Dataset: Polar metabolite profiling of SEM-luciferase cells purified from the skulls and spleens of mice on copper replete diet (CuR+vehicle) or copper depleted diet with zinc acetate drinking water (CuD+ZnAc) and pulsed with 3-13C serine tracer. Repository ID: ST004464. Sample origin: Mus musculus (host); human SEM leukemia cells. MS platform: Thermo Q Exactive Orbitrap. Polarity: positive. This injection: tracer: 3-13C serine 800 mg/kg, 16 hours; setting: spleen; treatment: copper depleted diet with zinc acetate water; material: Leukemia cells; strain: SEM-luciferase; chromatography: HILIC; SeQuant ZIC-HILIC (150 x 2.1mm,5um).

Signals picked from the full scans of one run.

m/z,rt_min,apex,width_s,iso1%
284.043,9.14,3.0e5,21,-
428.115,9.14,2.1e5,21,-
164.055,9.14,2.0e5,10,-
167.081,9.14,1.9e5,8,-
155.106,9.14,1.6e5,25,-
156.101,9.14,1.4e5,9,-
273.991,9.16,2.4e5,22,-
442.093,9.16,2.0e5,13,-
703.541,9.16,1.7e5,13,-
142.049,9.16,1.7e5,8,-
386.143,9.16,1.5e5,13,-
218.063,9.16,1.5e5,8,-
156.149,9.17,2.6e5,45,-
250.992,9.17,2.1e5,10,-
272.010,9.17,2.0e5,11,-
377.147,9.19,3.1e5,199,-
360.133,9.19,2.9e5,40,-
273.007,9.19,2.1e5,10,-
453.029,9.19,1.9e5,7,-
264.040,9.19,1.5e5,10,-
112.050,9.21,1.1e6,15,-
349.999,9.21,7.6e5,13,-
216.045,9.21,5.7e5,15,-
112.086,9.21,4.3e5,15,-
330.032,9.21,3.7e5,11,-
238.088,9.21,3.5e5,13,-
73.076,9.21,3.4e5,16,-
104.110,9.21,3.2e5,30,-
97.028,9.21,2.9e5,6,-
438.195,9.21,2.8e5,72,-
511.063,9.21,2.6e5,13,-
497.027,9.21,2.3e5,8,-
193.007,9.21,1.6e5,10,-
158.080,9.21,1.4e5,11,-
270.094,9.23,5.4e5,18,-
363.036,9.23,4.6e5,17,-
664.427,9.23,4.4e5,133,-
375.072,9.23,1.7e5,11,-
205.080,9.25,5.3e5,15,-
293.071,9.25,2.1e5,11,-
114.110,9.25,1.5e5,13,-
413.371,9.25,1.4e5,8,-
347.009,9.27,9.6e5,13,-
236.994,9.27,3.3e5,20,-
335.044,9.27,2.2e5,13,-
720.556,9.27,1.9e5,33,-
445.357,9.29,5.6e5,199,-
97.028,9.29,5.3e5,5,-
680.447,9.29,4.1e5,147,-
178.070,9.29,3.6e5,76,-
458.281,9.29,3.6e5,75,-
444.306,9.29,3.6e5,130,-
342.053,9.29,3.5e5,11,-
213.014,9.29,3.3e5,9,-
302.075,9.29,3.3e5,17,-
394.331,9.29,3.2e5,63,-
349.001,9.29,3.0e5,11,-
811.573,9.29,2.4e5,9,-
626.004,9.29,2.3e5,16,-
746.572,9.29,2.2e5,26,-
172.071,9.29,2.2e5,16,-
257.070,9.29,1.9e5,26,-
234.020,9.29,1.8e5,8,-
784.552,9.29,1.6e5,9,-
222.109,9.29,1.4e5,16,-
663.419,9.31,4.1e5,30,-
467.988,9.31,3.6e5,22,-
752.040,9.31,3.4e5,8,-
465.964,9.31,3.1e5,14,-
320.095,9.31,3.1e5,15,-
758.537,9.31,2.6e5,59,-
510.012,9.31,1.9e5,13,-
116.143,9.31,1.6e5,131,-
611.067,9.33,5.4e5,13,-
340.012,9.33,2.1e5,10,-
505.981,9.33,1.5e5,10,-
184.081,9.35,9.6e5,24,-
855.037,9.35,7.2e5,11,33
235.052,9.35,5.1e5,20,-
131.117,9.35,4.8e5,49,-
244.052,9.35,4.2e5,15,-
257.036,9.35,3.5e5,16,-
472.101,9.35,2.8e5,47,-
254.102,9.35,2.2e5,77,-
192.032,9.35,2.2e5,8,-
471.972,9.35,2.1e5,13,-
257.092,9.35,2.1e5,10,-
350.310,9.35,1.9e5,37,-
245.060,9.35,1.7e5,23,-
142.122,9.35,1.4e5,16,-
446.069,9.37,8.3e5,13,-
509.010,9.37,7.3e5,14,-
114.066,9.37,6.7e5,15,-
449.980,9.37,5.3e5,21,39
427.062,9.37,3.0e5,9,-
184.006,9.37,2.8e5,32,-
281.130,9.37,2.8e5,105,-
266.080,9.37,2.1e5,21,-
190.107,9.37,1.9e5,89,-
442.338,9.37,1.8e5,153,-
260.107,9.37,1.8e5,23,-
156.029,9.37,1.7e5,23,-
175.147,9.37,1.4e5,10,-
208.168,9.37,1.4e5,9,-
762.562,9.37,1.4e5,21,-
217.079,9.37,1.3e5,14,-
184.065,9.39,9.3e5,30,-
191.065,9.39,7.6e5,22,-
260.045,9.39,7.0e5,13,-
131.033,9.39,4.6e5,24,-
184.084,9.39,4.5e5,18,-
158.044,9.39,4.3e5,26,-
660.009,9.39,3.9e5,15,-
289.045,9.39,3.4e5,32,-
256.024,9.39,3.0e5,14,-
370.033,9.39,2.8e5,16,-
755.110,9.39,2.4e5,11,-
708.481,9.39,2.4e5,96,-
144.987,9.39,2.3e5,9,-
71.939,9.39,2.1e5,48,-
233.072,9.39,1.7e5,16,-
220.078,9.39,1.7e5,7,-
115.050,9.39,1.5e5,95,-
614.450,9.39,1.4e5,11,-
106.112,9.39,1.4e5,15,-
380.317,9.39,1.2e5,9,-
422.013,9.40,1.2e6,14,-
239.027,9.40,6.6e5,13,-
103.131,9.40,4.8e5,138,-
174.039,9.40,4.7e5,18,-
255.003,9.40,4.2e5,21,-
652.018,9.40,3.9e5,10,-
844.407,9.40,3.8e5,24,53
307.054,9.40,3.7e5,21,-
319.063,9.40,3.7e5,11,-
174.997,9.40,3.4e5,21,-
646.010,9.40,2.9e5,15,-
129.018,9.40,2.9e5,22,-
572.034,9.40,2.5e5,9,-
206.064,9.40,2.4e5,16,-
400.284,9.40,2.3e5,120,-
324.078,9.40,2.3e5,39,-
343.279,9.40,2.3e5,54,-
663.980,9.40,2.2e5,11,-
146.044,9.40,2.2e5,25,-
275.079,9.40,2.1e5,37,-
156.987,9.40,2.1e5,18,-
236.072,9.40,2.0e5,11,-
411.355,9.40,1.8e5,25,-
71.938,9.40,1.7e5,49,-
443.279,9.40,1.6e5,15,-
278.078,9.42,9.1e5,16,-
112.039,9.42,8.3e5,54,-
126.054,9.42,4.1e5,15,-
253.061,9.42,3.7e5,24,-
260.069,9.42,2.8e5,28,-
247.087,9.42,2.7e5,23,-
791.123,9.42,2.7e5,11,-
365.087,9.42,2.2e5,7,-
361.100,9.42,2.1e5,23,-
123.043,9.42,2.1e5,9,-
294.072,9.42,1.7e5,18,-
113.023,9.42,1.5e5,9,-
402.066,9.44,6.8e5,11,-
255.058,9.44,4.5e5,11,-
251.081,9.44,4.4e5,14,-
296.086,9.44,4.3e5,13,-
232.077,9.44,4.3e5,22,-
322.063,9.44,4.1e5,14,-
340.071,9.44,2.1e5,25,-
184.086,9.44,2.0e5,10,-
407.021,9.44,1.9e5,8,-
145.068,9.44,1.6e5,7,-
323.094,9.44,1.5e5,7,-
174.075,9.44,1.5e5,10,-
388.235,9.44,1.4e5,9,-
365.050,9.46,1.0e6,18,-
276.109,9.46,3.7e5,26,-
426.966,9.46,2.3e5,13,-
746.572,9.46,2.2e5,30,-
337.073,9.46,1.7e5,10,-
180.065,9.46,1.7e5,13,-
124.039,9.46,1.4e5,10,-
615.121,9.48,1.2e6,13,25
424.066,9.48,6.3e5,14,-
325.063,9.48,4.2e5,16,-
262.096,9.48,2.6e5,33,-
233.022,9.48,2.0e5,13,-
591.004,9.48,2.0e5,8,-
156.138,9.48,1.8e5,22,-
358.351,9.48,1.6e5,26,-
423.070,9.48,1.5e5,11,-
324.045,9.50,7.4e5,14,-
771.058,9.50,5.0e5,9,-
545.994,9.50,4.2e5,11,-
316.070,9.50,1.9e5,8,-
368.063,9.50,1.8e5,52,-
118.065,9.50,1.8e5,40,-
209.043,9.50,1.7e5,38,-
248.071,9.50,1.6e5,17,-
135.101,9.50,1.6e5,17,-
158.080,9.50,1.5e5,9,-
245.036,9.52,1.0e6,13,-
965.077,9.52,3.1e5,15,-
356.006,9.52,2.6e5,15,-
776.051,9.52,2.3e5,9,-
756.141,9.52,1.9e5,8,-
188.127,9.52,1.1e5,7,-
890.099,9.54,9.9e5,10,35
466.033,9.54,2.4e5,9,-
142.019,9.56,3.7e5,20,-
386.042,9.56,3.4e5,10,-
413.371,9.56,1.7e5,152,-
332.047,9.56,1.4e5,7,-
325.078,9.58,8.6e5,16,-
710.041,9.58,7.9e5,13,-
357.106,9.58,7.5e5,37,-
697.068,9.58,5.9e5,11,35
732.011,9.58,3.1e5,10,-
347.151,9.58,3.0e5,10,-
386.991,9.58,2.6e5,11,-
150.112,9.58,1.9e5,9,-
279.677,9.58,1.9e5,20,-
110.071,9.58,1.8e5,18,-
226.068,9.58,1.6e5,21,-
118.079,9.58,1.6e5,16,-
665.431,9.58,1.5e5,69,-
342.996,9.60,5.5e5,18,-
131.162,9.60,5.1e5,157,-
220.000,9.60,5.1e5,18,-
590.989,9.60,4.2e5,15,41
653.041,9.60,4.2e5,11,-
283.049,9.60,3.4e5,13,-
165.011,9.60,3.2e5,22,-
851.064,9.60,2.4e5,10,-
708.454,9.60,2.3e5,47,-
497.012,9.60,2.1e5,7,-
426.346,9.60,2.1e5,127,-
283.165,9.60,2.0e5,80,-
106.086,9.60,2.0e5,39,-
377.998,9.60,2.0e5,10,-
898.080,9.60,1.7e5,11,-
811.573,9.60,1.6e5,9,-
328.096,9.60,1.3e5,9,-
512.023,9.62,1.0e6,13,18
146.164,9.62,5.5e5,16,-
270.140,9.62,4.6e5,21,-
138.042,9.62,2.4e5,13,-
838.091,9.62,2.4e5,9,-
320.987,9.62,2.3e5,13,-
157.080,9.62,1.7e5,17,-
223.030,9.62,1.3e5,11,-
277.093,9.63,5.2e5,14,-
484.077,9.63,4.9e5,18,-
847.092,9.63,4.9e5,10,-
233.062,9.63,3.8e5,11,-
913.103,9.63,3.0e5,10,-
295.102,9.63,3.0e5,24,-
73.076,9.63,3.0e5,7,-
161.992,9.63,2.7e5,21,-
284.033,9.63,2.7e5,13,-
97.028,9.63,2.5e5,17,-
112.086,9.63,2.4e5,13,-
241.044,9.63,1.9e5,13,-
204.121,9.63,1.6e5,111,-
363.037,9.63,1.5e5,40,-
143.023,9.65,5.4e5,14,-
587.033,9.65,5.3e5,13,-
465.992,9.65,3.5e5,16,-
532.087,9.65,2.8e5,16,-
353.098,9.65,2.3e5,11,-
109.076,9.65,1.9e5,24,-
242.061,9.65,1.8e5,43,-
533.354,9.65,1.8e5,83,-
264.052,9.65,1.7e5,9,-
646.550,9.65,1.6e5,8,-
370.149,9.65,1.6e5,14,-
142.020,9.67,7.5e5,18,-
142.030,9.67,5.0e5,17,-
461.332,9.67,2.6e5,137,-
728.050,9.67,2.4e5,10,-
142.071,9.67,2.3e5,17,-
134.117,9.67,1.7e5,45,-
204.048,9.67,1.7e5,18,-
194.084,9.67,1.6e5,16,-
89.107,9.67,1.4e5,18,-
242.170,9.67,1.4e5,11,-
120.966,9.69,1.1e6,23,-
757.057,9.69,6.8e5,15,36
188.175,9.69,6.8e5,23,-
412.367,9.69,6.2e5,282,-
179.981,9.69,5.2e5,25,-
428.359,9.69,5.1e5,163,26
205.020,9.69,3.1e5,14,-
142.033,9.69,3.0e5,18,-
446.008,9.69,2.6e5,10,-
283.057,9.69,1.6e5,11,-
267.076,9.69,1.6e5,14,-
424.341,9.69,1.6e5,7,-
133.079,9.69,1.5e5,13,-
234.072,9.69,1.5e5,46,-
449.311,9.69,1.5e5,8,-
143.032,9.69,1.4e5,9,-
393.990,9.69,1.3e5,6,-
226.068,9.69,1.2e5,80,-
326.995,9.71,5.3e5,24,-
358.081,9.71,4.2e5,24,-
246.043,9.71,3.8e5,16,-
245.060,9.71,1.8e5,16,-
167.081,9.71,1.7e5,97,-
210.074,9.71,1.6e5,31,-
231.007,9.71,1.5e5,25,-
443.279,9.71,1.4e5,9,-
420.296,9.71,1.4e5,10,-
232.136,9.73,2.4e5,16,-
131.085,9.73,1.2e5,25,-
200.127,9.75,1.2e5,8,-
185.989,9.77,6.1e5,39,-
136.112,9.77,1.5e5,30,-
419.059,9.77,1.4e5,10,-
156.065,9.77,1.4e5,13,-
248.071,9.77,1.3e5,8,-
104.103,9.79,6.2e5,14,-
221.074,9.79,4.0e5,13,-
146.081,9.79,2.7e5,48,-
73.076,9.79,2.1e5,6,-
468.360,9.79,1.7e5,36,-
216.084,9.79,1.5e5,21,-
269.100,9.79,1.4e5,42,-
195.076,9.79,1.3e5,7,-
500.938,9.79,1.2e5,10,-
103.058,9.79,1.0e5,8,-
466.067,9.81,2.7e5,15,-
302.987,9.81,2.6e5,13,-
104.136,9.81,2.2e5,16,-
681.450,9.81,1.7e5,79,-
201.963,9.81,1.5e5,18,-
150.112,9.81,1.5e5,70,-
256.169,9.81,1.3e5,9,-
294.106,9.81,1.3e5,35,-
402.970,9.81,1.3e5,10,-
199.143,9.81,1.1e5,15,-
208.058,9.81,9.9e4,6,-
109.101,9.81,9.6e4,13,-
465.049,9.83,7.0e5,12,-
159.157,9.83,3.4e5,167,-
422.956,9.83,2.3e5,14,-
597.966,9.83,2.1e5,25,-
168.157,9.83,2.0e5,128,-
297.123,9.83,1.6e5,119,-
358.351,9.83,1.5e5,119,-
71.939,9.83,1.4e5,61,-
187.180,9.83,1.4e5,48,-
473.236,9.83,1.3e5,12,-
228.228,9.83,1.3e5,15,-
96.080,9.83,1.2e5,46,-
419.091,9.83,1.1e5,8,-
368.297,9.83,1.1e5,21,-
703.542,9.83,1.0e5,8,-
152.034,9.83,9.4e4,28,-
221.014,9.85,1.9e5,35,-
547.949,9.85,1.8e5,10,-
545.953,9.85,1.5e5,8,-
207.016,9.85,1.3e5,43,-
513.944,9.85,1.2e5,7,-
236.091,9.85,1.1e5,17,-
264.120,9.86,2.4e5,12,-
300.972,9.86,2.0e5,21,-
299.958,9.86,1.8e5,18,-
411.355,9.86,1.7e5,105,-
332.047,9.86,1.6e5,43,-
269.203,9.86,1.4e5,27,-
126.127,9.86,9.8e4,12,-
244.027,9.86,9.3e4,12,-
104.113,9.88,1.5e5,31,-
283.958,9.90,2.4e5,21,-
106.113,9.90,2.0e5,30,-
132.101,9.90,1.7e5,81,-
658.476,9.90,1.2e5,16,-
475.066,9.90,1.1e5,12,-
264.083,9.90,1.0e5,18,-
203.006,9.92,5.0e5,31,-
105.104,9.92,4.2e5,32,-
104.135,9.92,2.3e5,38,-
158.044,9.92,1.9e5,53,-
248.081,9.92,1.9e5,15,-
140.070,9.92,1.2e5,40,-
104.078,9.94,2.5e5,31,-
476.064,9.94,1.9e5,12,-
303.071,9.94,1.9e5,7,-
174.075,9.94,1.5e5,45,-
400.954,9.94,1.5e5,12,-
112.095,9.94,1.2e5,50,-
357.917,9.94,1.1e5,8,-
124.058,9.94,1.1e5,14,-
230.091,9.94,9.7e4,25,-
142.947,9.96,5.2e5,30,-
184.064,9.96,2.0e5,48,-
402.034,9.96,2.0e5,15,-
357.039,9.96,1.8e5,10,-
